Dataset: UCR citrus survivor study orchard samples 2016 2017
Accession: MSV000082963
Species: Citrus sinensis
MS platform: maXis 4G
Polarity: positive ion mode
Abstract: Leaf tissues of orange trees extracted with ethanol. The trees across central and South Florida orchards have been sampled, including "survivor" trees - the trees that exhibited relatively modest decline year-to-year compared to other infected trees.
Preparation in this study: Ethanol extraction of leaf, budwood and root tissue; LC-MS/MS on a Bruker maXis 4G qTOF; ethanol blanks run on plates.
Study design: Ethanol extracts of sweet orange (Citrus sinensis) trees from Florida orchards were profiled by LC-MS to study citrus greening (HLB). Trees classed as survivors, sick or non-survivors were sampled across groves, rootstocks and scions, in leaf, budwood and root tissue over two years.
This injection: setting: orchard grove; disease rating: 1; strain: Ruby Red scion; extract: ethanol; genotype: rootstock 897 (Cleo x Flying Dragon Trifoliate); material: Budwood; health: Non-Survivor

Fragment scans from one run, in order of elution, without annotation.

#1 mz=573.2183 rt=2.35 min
# Major (10-100%)
103.040 133.063 161.061 163.057 167.072 177.056 178.063 193.050 193.089 207.067 254.283 267.124 268.110 285.107 343.096 509.154 571.090 571.219

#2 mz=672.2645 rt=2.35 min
# Major (10-100%)
175.040 177.054 207.064 369.117 672.260
# Minor (0-10%)
121.065 145.026 149.061 178.060 181.087 205.045 208.073 339.107 355.115 475.182 624.237 654.252 670.207

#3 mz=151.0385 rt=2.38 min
# Major (10-100%)
132.003 151.039

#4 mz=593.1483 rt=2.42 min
# Major (10-100%)
147.043 175.037 177.055 207.065 273.074 343.081 463.126
# Minor (0-10%)
145.029 153.019 178.058 197.081 205.049 208.069 289.071 313.073 367.077 445.111 464.119

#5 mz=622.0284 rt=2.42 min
# Major (10-100%)
177.054 619.167 622.031
# Minor (0-10%)
137.061 169.049 201.056 207.068 245.938 267.938 277.086 289.944 300.098 393.973 540.004 619.252 620.167 620.231 620.271

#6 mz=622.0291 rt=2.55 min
# Major (10-100%)
207.063 325.105 540.010 622.029
# Minor (0-10%)
145.028 149.062 175.046 191.071 224.985 285.950 287.946 304.074 317.067 331.953 475.996 487.157 558.018 619.196

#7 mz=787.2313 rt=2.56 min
# Major (10-100%)
175.041 207.066 317.066 369.118
# Minor (0-10%)
119.046 127.040 145.048 147.048 163.062 179.072 237.077 318.070 351.108 370.115 455.121 623.148 784.253 785.211

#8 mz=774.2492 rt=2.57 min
# Major (10-100%)
175.038 207.066 369.116
# Minor (0-10%)
151.078 167.070 177.055 208.071 209.070 225.075 249.110 313.079 351.113 509.167 617.184 771.236 772.253

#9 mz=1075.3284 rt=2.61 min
# Major (10-100%)
129.055 175.041 207.065 273.076 274.077 369.116 419.136 435.128 495.151 581.185 582.192
# Minor (0-10%)
147.066 208.066 351.108 383.113 401.126 420.137 436.135

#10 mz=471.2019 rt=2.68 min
# Major (10-100%)
147.080 161.061 175.040 177.054 183.993 223.060 225.148 279.076 304.089 335.165 382.772 387.109 401.090 425.194 426.202 427.208 456.201 471.204

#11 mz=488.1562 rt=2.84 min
# Major (10-100%)
137.060 145.030 175.039 177.055 201.054 207.066 208.068 305.082 306.085 325.105 337.106 338.108 355.118 356.120 369.121
# Minor (0-10%)
147.044 262.059 290.056

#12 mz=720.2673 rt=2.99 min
# Major (10-100%)
137.058 167.070 175.078 177.055 189.088 207.066 209.083 223.043 235.101 329.139 330.145 339.122 357.132 371.149 375.146 376.145 389.159 390.158
